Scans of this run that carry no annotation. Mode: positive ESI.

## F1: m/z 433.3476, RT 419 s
100.111:999 101.114:63 112.086:120 128.106:184 156.101:318 213.196:49 224.164:87 239.187:112 241.191:73 248.199:109 255.207:37 283.201:57 311.749:147 312.250:50 354.275:45 368.290:190 369.294:39 375.299:125 375.801:51 382.306:47 430.839:31 433.352:30

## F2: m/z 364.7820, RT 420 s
100.111:126 114.091:198 128.106:53 129.101:488 130.086:122 142.086:141 147.112:142 195.149:130 212.177:83 243.177:104 257.197:104 268.166:68 275.208:265 280.263:68 285.193:64 298.274:168 347.267:136 347.771:67 356.273:785 356.774:286 357.277:89 364.786:999

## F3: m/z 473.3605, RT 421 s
100.111:999 112.086:181 114.091:95 128.106:215 142.085:241 156.101:496 213.160:118 225.171:115 227.175:201 234.183:110 239.186:131 283.201:99 290.725:180 297.733:149 326.244:138 340.259:489 354.275:540 354.776:106 361.283:170 368.291:167 417.825:284 418.327:137

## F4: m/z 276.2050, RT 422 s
95.084:126 97.101:35 101.106:47 107.083:31 109.101:31 129.102:333 130.085:61 147.113:56 165.068:40 192.093:92 203.086:85 205.102:186 211.158:34 220.088:999 221.094:49 231.080:32 232.134:62 235.112:197 257.199:41 259.194:65 263.105:91 270.205:32

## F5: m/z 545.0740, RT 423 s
102.066:175 117.089:63 124.080:317 133.085:485 144.076:48 146.093:160 155.099:195 166.089:73 168.107:105 177.113:265 190.119:56 199.125:77 199.144:70 221.138:112 243.150:75 312.228:999 313.231:129 326.242:48 340.259:52 425.311:482 426.314:159 527.822:73

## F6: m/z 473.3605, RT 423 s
100.111:999 112.086:209 114.090:116 128.106:190 142.086:307 156.101:454 213.160:111 227.176:234 234.183:105 239.186:211 241.191:119 290.726:221 297.733:98 326.244:102 340.259:594 341.263:113 354.275:736 354.777:127 355.278:107 368.291:195 417.825:335 418.327:159

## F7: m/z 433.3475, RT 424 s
100.111:999 101.114:69 128.106:461 129.107:35 156.101:608 157.105:48 199.180:188 213.196:44 224.164:65 227.175:159 241.191:73 255.206:40 258.229:69 283.201:116 320.268:83 320.769:34 354.275:448 355.278:89 368.291:59 382.306:54 385.329:121 433.352:138

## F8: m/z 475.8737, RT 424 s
100.111:999 112.086:160 114.090:145 128.106:187 142.086:319 156.102:393 199.180:93 210.148:90 213.160:113 227.175:199 239.187:172 241.191:93 290.726:211 326.244:107 340.259:546 341.263:95 354.275:639 354.777:113 355.278:90 368.291:135 417.825:258 418.327:106

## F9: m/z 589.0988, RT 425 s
102.066:363 117.090:58 124.080:489 131.070:63 133.085:999 144.077:79 146.093:337 155.098:344 166.090:77 168.107:164 175.097:49 177.112:594 188.104:62 190.119:67 199.125:268 210.116:53 221.139:335 232.129:58 243.151:176 265.165:151 309.190:57 326.243:57

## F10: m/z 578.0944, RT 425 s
102.066:415 117.090:58 124.080:445 131.070:88 133.085:999 146.026:55 146.093:295 155.098:318 166.090:99 168.107:119 177.112:601 188.104:80 199.125:274 210.117:67 221.139:335 243.151:198 265.165:180 309.191:64 310.212:55 324.229:67 342.241:69 455.324:72

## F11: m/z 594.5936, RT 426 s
102.066:316 117.090:63 124.080:403 131.071:52 133.085:999 144.077:173 146.093:283 155.098:303 166.090:230 168.107:145 177.112:581 188.103:157 190.121:66 199.125:201 210.116:145 221.139:256 232.129:95 243.150:126 254.143:69 265.164:123 340.259:69 449.840:87

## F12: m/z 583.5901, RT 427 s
102.066:399 124.080:442 133.085:999 134.089:59 144.077:150 146.026:106 146.093:296 155.099:335 156.102:60 166.090:194 168.107:143 177.112:649 188.103:162 190.120:68 199.124:227 221.139:430 232.130:113 243.150:143 265.165:145 275.207:94 326.242:67 442.829:77

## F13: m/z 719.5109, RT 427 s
100.111:617 114.091:68 133.085:121 142.086:542 156.101:53 210.149:220 213.160:58 241.153:108 248.150:69 255.170:86 354.239:221 355.241:66 368.254:999 369.257:186 382.270:206 481.338:466 482.341:147 495.354:458 496.357:145 608.438:285 609.439:116 719.516:97

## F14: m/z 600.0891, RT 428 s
102.066:215 124.080:278 131.069:40 133.085:534 146.093:220 155.098:206 166.090:40 168.107:118 177.112:359 190.120:51 199.125:141 213.160:48 221.138:226 243.152:104 265.165:96 320.126:55 326.244:999 327.247:182 340.260:67 439.328:277 440.331:67 449.838:50

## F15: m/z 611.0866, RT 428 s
102.066:360 111.071:46 117.090:89 124.080:399 131.070:73 133.085:999 134.088:52 144.077:88 146.093:324 155.099:324 166.090:92 168.107:145 175.096:52 177.112:621 188.104:55 190.120:58 199.125:257 212.133:46 221.138:324 243.151:190 265.164:177 309.191:55

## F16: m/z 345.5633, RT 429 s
97.100:67 121.100:39 129.102:400 130.085:105 132.101:41 147.113:110 188.110:156 216.105:72 255.839:55 312.289:46 317.208:115 317.701:135 324.900:537 325.234:384 326.214:592 326.715:198 327.216:61 330.904:999 331.238:512 331.907:51 339.899:83 343.244:40

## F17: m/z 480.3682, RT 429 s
100.111:999 101.114:87 112.086:143 128.106:223 142.086:87 156.101:502 224.164:136 225.170:90 227.175:102 239.187:136 241.191:92 283.202:119 297.733:187 304.741:95 340.259:385 354.275:263 361.283:225 361.785:91 368.291:169 382.306:129 424.833:253 425.335:115

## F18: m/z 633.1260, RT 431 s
102.066:341 117.090:73 124.080:439 133.085:999 144.076:85 146.093:335 155.098:357 166.090:116 168.107:208 177.112:791 188.104:75 190.120:78 199.125:225 210.116:69 221.138:413 232.130:69 243.151:191 265.164:168 309.191:58 326.243:76 371.795:235 372.297:120

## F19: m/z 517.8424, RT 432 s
100.111:502 102.066:631 124.080:600 133.085:999 142.086:198 146.093:355 155.098:265 156.101:148 177.112:412 213.160:161 221.138:138 227.176:128 326.244:452 340.259:682 341.263:124 354.274:309 371.793:385 372.295:204 453.344:127 467.360:181 495.852:365 496.354:214

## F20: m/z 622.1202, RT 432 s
102.066:405 117.089:134 124.080:523 131.070:77 133.086:999 146.094:288 155.098:171 166.091:70 168.109:97 177.112:753 188.102:86 190.121:106 199.126:266 221.139:304 243.153:195 265.165:97 320.125:113 321.131:105 326.242:125 354.276:91 371.794:209 372.294:100

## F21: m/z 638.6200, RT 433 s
102.066:316 124.079:494 133.085:999 146.093:407 155.098:378 166.090:157 168.107:317 177.113:793 190.119:129 199.125:249 212.134:115 221.137:215 227.175:155 243.153:194 326.244:246 368.292:179 371.794:736 372.294:297 372.798:149 467.357:213 634.419:231 635.420:237

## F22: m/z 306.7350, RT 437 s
95.084:379 97.064:114 101.104:129 104.052:148 105.069:158 107.085:142 109.100:232 112.075:101 119.085:250 121.100:131 129.102:999 130.085:263 135.116:149 146.117:404 147.114:183 170.154:331 216.012:326 230.174:243 257.198:121 258.181:130 261.998:281 275.210:130

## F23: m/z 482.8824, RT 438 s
100.111:999 102.066:90 112.086:95 114.090:77 124.080:87 128.106:193 133.085:168 142.086:207 156.102:381 199.180:85 227.175:138 239.186:110 241.191:146 252.157:246 283.201:86 297.733:145 340.259:260 354.275:449 361.283:182 361.785:79 368.291:196 424.833:138

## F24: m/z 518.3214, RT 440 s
98.059:278 100.111:780 102.066:130 114.090:369 129.102:529 130.086:315 133.086:136 142.086:354 147.112:496 190.053:218 210.149:132 213.159:203 227.175:160 280.227:288 326.243:248 340.260:346 354.275:203 372.219:145 454.328:376 495.853:207 496.353:133 518.325:999

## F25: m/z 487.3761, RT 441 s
100.111:999 101.114:59 112.086:181 128.106:196 156.102:466 199.180:82 224.164:151 227.175:122 239.186:206 241.191:167 255.207:70 283.201:122 304.741:251 305.243:86 354.275:439 355.278:103 368.291:369 368.793:117 382.306:139 431.841:244 432.343:125 481.374:91

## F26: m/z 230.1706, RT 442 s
95.084:134 97.063:72 105.069:51 115.053:95 116.927:54 120.084:67 122.036:62 125.071:52 129.101:64 135.116:69 140.105:49 141.046:82 146.118:999 146.152:59 147.120:157 156.080:52 170.156:142 178.075:60 181.098:57 184.115:51 191.085:137 202.078:198

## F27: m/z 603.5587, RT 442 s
102.066:424 117.090:98 124.080:497 131.070:64 133.085:999 144.076:121 146.094:395 155.098:319 166.090:113 168.107:195 177.112:670 188.103:135 190.120:75 199.126:206 210.116:81 221.139:303 243.151:144 265.165:140 354.274:61 449.857:122 450.359:70 487.380:108

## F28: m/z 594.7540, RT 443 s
102.067:388 117.091:68 124.080:488 133.085:999 144.076:142 146.093:341 155.099:323 166.091:168 168.106:157 177.112:676 188.105:101 190.120:67 199.125:190 210.116:90 221.138:293 232.128:80 243.152:112 265.163:123 358.216:777 359.219:134 471.300:222 472.303:91

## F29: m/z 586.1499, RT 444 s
102.066:415 117.090:96 124.080:490 131.070:61 133.086:999 144.076:156 146.093:394 155.098:290 166.090:121 168.107:114 177.113:613 188.103:87 190.120:88 199.125:162 210.117:75 221.139:233 232.129:74 243.150:108 254.142:62 265.164:142 303.100:62 582.399:120

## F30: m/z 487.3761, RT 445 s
100.111:999 112.086:152 128.106:181 156.101:461 199.180:74 224.164:116 227.175:98 239.187:205 241.191:194 283.202:109 304.741:233 305.242:89 340.259:60 354.275:426 355.278:73 368.291:542 368.792:144 369.294:77 382.306:117 431.840:270 432.342:148 481.374:72

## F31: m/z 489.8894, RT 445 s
100.111:999 112.086:146 128.106:208 156.101:476 199.181:82 224.164:111 227.175:97 239.186:181 241.191:207 283.202:105 304.741:210 305.243:79 340.259:72 354.275:376 355.278:69 368.290:482 368.792:126 369.294:71 382.306:112 431.840:240 432.342:103 481.374:69

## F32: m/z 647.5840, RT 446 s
102.066:363 117.090:101 124.080:454 131.070:71 133.085:999 134.089:73 144.076:123 146.093:382 155.099:298 166.090:171 168.107:202 177.112:651 188.103:135 190.120:85 199.125:233 210.117:101 212.134:72 221.138:318 232.129:64 243.152:136 265.165:181 309.190:73

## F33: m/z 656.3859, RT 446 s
102.066:386 117.090:102 124.080:473 133.085:999 134.088:71 144.076:114 146.093:327 155.098:311 166.090:132 168.107:173 177.112:628 188.103:129 190.120:103 199.125:236 210.116:84 221.138:330 232.130:75 243.151:148 265.165:149 309.190:73 326.244:298 439.327:345

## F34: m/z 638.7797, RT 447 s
102.066:300 117.090:95 124.080:402 133.085:999 134.089:64 144.076:175 146.093:328 155.098:386 166.090:162 168.106:207 177.112:639 188.103:107 190.120:90 199.125:259 210.116:96 212.132:64 221.139:311 232.130:57 243.151:144 265.164:134 309.191:75 512.249:51

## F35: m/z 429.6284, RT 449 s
100.111:687 124.079:190 128.106:167 129.101:478 142.086:332 156.102:191 215.120:999 216.123:200 227.177:170 243.181:154 270.148:251 293.730:270 304.741:220 354.276:416 368.289:324 394.836:204 408.966:225 409.298:268 414.969:495 415.306:552 415.921:156 418.971:201

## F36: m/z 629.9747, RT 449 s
102.066:502 117.090:139 124.080:591 133.085:999 144.076:177 146.093:488 155.099:283 166.090:153 168.107:160 177.112:679 188.103:153 199.125:253 210.116:116 221.138:329 243.151:196 254.143:108 265.164:146 270.149:145 276.155:107 367.137:195 384.802:631 385.304:262

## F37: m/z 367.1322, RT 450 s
100.111:30 101.107:7 104.051:16 105.033:30 109.025:8 114.091:39 128.106:24 129.101:34 130.084:9 142.086:16 147.112:6 156.102:12 195.062:226 196.066:20 281.099:304 282.103:33 283.105:6 367.136:999

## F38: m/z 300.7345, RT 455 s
95.085:117 97.065:55 97.099:44 105.032:77 109.100:115 115.054:92 121.101:84 123.116:111 129.102:217 134.956:69 135.116:49 144.044:999 145.048:143 193.100:155 203.086:54 221.097:165 222.098:50 231.082:47 249.091:78 257.197:57 266.117:69 290.280:44

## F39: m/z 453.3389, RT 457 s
100.111:999 101.114:58 102.066:32 114.090:97 128.107:56 129.101:115 142.086:78 147.112:45 156.102:48 181.110:31 185.165:140 196.133:104 199.181:38 210.149:486 211.152:43 213.160:115 227.175:80 241.190:30 326.244:41 340.259:387 341.264:54 453.344:235

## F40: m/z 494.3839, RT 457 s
100.111:999 112.086:134 128.106:136 147.112:97 156.102:373 224.164:100 239.187:183 241.191:121 248.199:111 255.207:67 283.202:94 311.749:206 312.251:91 354.275:165 368.291:368 369.294:84 375.299:296 375.801:122 382.306:101 438.849:240 439.350:123 492.343:183

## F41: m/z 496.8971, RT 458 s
100.111:999 101.114:58 112.086:118 128.106:142 156.101:357 213.196:64 224.164:99 239.186:157 241.191:114 248.199:87 255.207:57 283.201:97 311.748:152 312.251:61 354.275:193 368.290:334 369.293:63 375.299:203 375.801:93 382.305:99 438.848:182 439.350:71

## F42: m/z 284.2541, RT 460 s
100.111:999 101.114:65 105.069:410 114.091:205 115.053:43 122.096:54 129.102:55 150.129:140 185.166:154 190.077:40 191.085:297 192.092:484 193.097:112 202.077:124 203.085:148 204.092:77 205.099:72 213.159:54 219.079:85 220.088:382 221.092:106 235.112:46

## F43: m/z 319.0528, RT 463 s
95.085:33 104.052:37 129.102:50 143.060:24 169.053:22 172.022:114 195.055:38 197.092:28 200.014:26 212.040:44 221.071:67 226.020:37 239.027:32 240.035:784 241.038:90 242.032:40 253.043:999 254.047:156 255.039:50 301.047:587 302.050:125 303.043:60

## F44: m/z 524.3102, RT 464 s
100.112:125 102.066:999 104.052:140 111.072:106 124.080:674 128.107:85 129.101:196 130.085:173 131.069:90 133.085:947 142.086:77 144.076:125 146.093:243 147.112:335 155.098:138 156.101:96 166.090:92 168.105:72 177.112:309 221.136:68 246.185:292 524.315:255

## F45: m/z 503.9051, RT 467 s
100.111:999 101.114:57 102.066:44 124.080:40 128.106:161 129.103:43 133.085:67 147.112:108 156.101:274 213.197:95 224.165:50 226.216:56 241.191:132 244.227:84 283.201:76 355.259:61 368.291:526 369.294:105 383.818:48 501.364:453 502.368:114 503.910:113

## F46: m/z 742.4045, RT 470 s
100.110:95 102.066:512 117.090:203 124.080:484 131.070:70 133.085:999 134.089:74 144.077:267 146.092:300 155.098:160 159.101:52 166.091:226 168.107:103 177.112:419 188.104:235 190.121:78 210.116:108 221.118:55 221.138:114 232.129:83 235.792:58 254.143:86

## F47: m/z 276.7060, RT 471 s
105.068:36 110.989:66 115.053:51 126.090:34 129.070:39 129.103:88 142.040:36 155.059:63 165.071:44 178.078:61 190.077:87 191.086:555 192.093:999 202.078:196 203.085:401 204.095:66 205.102:121 219.081:117 220.088:903 221.097:38 232.133:61 235.114:86

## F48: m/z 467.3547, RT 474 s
95.084:68 100.111:999 101.115:100 114.090:224 128.106:111 129.101:442 130.086:248 130.103:80 142.086:228 147.112:539 156.102:86 185.165:104 199.182:72 210.150:419 224.164:364 227.175:72 296.258:263 324.251:78 340.260:326 341.264:146 354.274:171 467.357:284

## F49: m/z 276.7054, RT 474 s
114.091:170 115.053:45 129.101:54 142.085:69 150.129:376 182.118:51 185.164:215 191.085:65 192.093:297 196.133:104 202.077:45 203.086:121 204.092:76 205.103:141 208.089:64 213.159:174 219.078:51 220.088:999 232.133:45 235.111:157 236.084:69 258.181:96

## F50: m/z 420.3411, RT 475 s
95.084:101 100.110:172 114.090:347 128.106:266 142.086:550 156.102:312 175.087:71 213.160:68 220.167:170 276.710:350 277.211:105 326.244:258 333.252:238 333.753:154 354.238:79 389.326:220 389.828:106 402.828:86 410.331:139 411.340:999 411.841:558 412.344:164

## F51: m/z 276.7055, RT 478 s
114.091:71 129.102:83 130.107:25 150.130:201 185.166:104 190.076:48 191.085:72 192.093:406 196.134:86 202.078:46 203.085:150 204.094:82 205.102:230 213.159:82 220.088:999 231.082:48 232.135:53 235.112:127 236.083:38 256.007:32 258.180:27 263.105:24

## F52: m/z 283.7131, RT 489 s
100.111:170 105.033:43 115.053:36 129.103:39 155.060:33 157.137:38 190.077:33 191.086:47 192.093:378 193.098:73 203.085:143 204.092:77 205.101:192 206.104:34 213.159:33 219.080:33 220.088:999 221.092:209 231.079:68 235.112:163 236.115:34 263.106:33

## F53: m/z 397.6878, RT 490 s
100.112:77 114.090:26 129.102:130 130.065:166 130.086:34 147.112:36 275.112:66 275.209:51 284.114:42 318.145:104 319.138:49 327.151:60 332.143:27 340.257:38 341.151:301 342.156:34 376.180:27 386.276:47 388.686:59 390.305:90 390.806:79 397.693:999

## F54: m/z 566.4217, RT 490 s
100.111:196 102.066:884 115.075:49 117.090:79 124.080:690 131.069:52 133.085:999 134.090:52 142.086:89 144.076:145 146.093:300 155.098:92 166.090:130 168.107:118 177.112:285 190.119:54 196.133:182 210.148:73 221.139:80 340.260:208 453.344:67 566.427:70

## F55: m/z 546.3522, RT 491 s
98.059:85 100.111:482 102.067:735 124.080:580 128.106:109 129.102:258 130.086:143 133.085:999 144.077:96 146.093:199 147.112:273 155.099:106 156.102:181 166.091:93 177.112:282 190.053:114 224.166:77 308.258:101 354.275:80 368.292:80 482.358:175 546.357:448

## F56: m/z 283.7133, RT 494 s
100.111:205 114.090:71 115.053:49 117.069:97 150.129:112 174.055:188 189.078:164 190.080:53 192.093:342 193.097:49 203.085:175 204.092:59 205.102:186 220.088:999 220.110:184 221.092:144 221.113:51 235.111:143 248.107:347 249.110:85 267.113:57 280.134:114

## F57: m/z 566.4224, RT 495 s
100.111:178 102.066:826 117.090:88 124.080:598 128.106:100 133.085:999 144.076:105 146.093:253 155.098:195 156.101:139 166.091:105 168.106:109 177.113:373 185.165:81 196.134:109 210.149:371 211.153:87 213.160:122 221.139:93 326.244:449 453.343:88 566.427:175

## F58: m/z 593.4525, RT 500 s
99.079:80 100.111:104 102.066:624 117.090:118 124.080:595 131.070:76 133.085:999 144.076:157 146.093:378 155.098:220 156.101:59 166.090:154 168.107:160 177.112:490 188.103:134 190.120:79 199.125:140 221.138:163 265.165:57 340.259:83 354.275:103 481.376:59

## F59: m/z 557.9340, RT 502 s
99.080:62 100.111:538 102.066:889 113.059:63 115.075:73 117.090:88 124.080:659 128.106:136 133.085:999 144.076:180 146.093:306 155.099:122 156.101:266 166.090:119 168.106:111 177.112:294 188.103:67 219.133:110 221.139:69 224.165:88 368.291:118 556.396:89

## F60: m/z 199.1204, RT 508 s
98.060:999 100.074:790 111.051:209 115.981:274 116.052:263 116.975:406 117.061:198 124.109:214 129.068:225 131.000:165 133.006:148 136.021:220 139.047:143 141.103:390 145.009:159 149.102:159 153.066:395 154.072:187 167.165:159 170.057:230 197.130:187 199.121:236

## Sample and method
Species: Photorhabdus or Xenorhabdus
Mass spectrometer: impact
Preparation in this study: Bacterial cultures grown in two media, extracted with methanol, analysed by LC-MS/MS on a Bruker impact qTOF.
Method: Bruker impact qTOF LC-MS/MS
Extract: methanol
Material: bacterial culture extract
Project: PhotoXeno Thai screen
Tags: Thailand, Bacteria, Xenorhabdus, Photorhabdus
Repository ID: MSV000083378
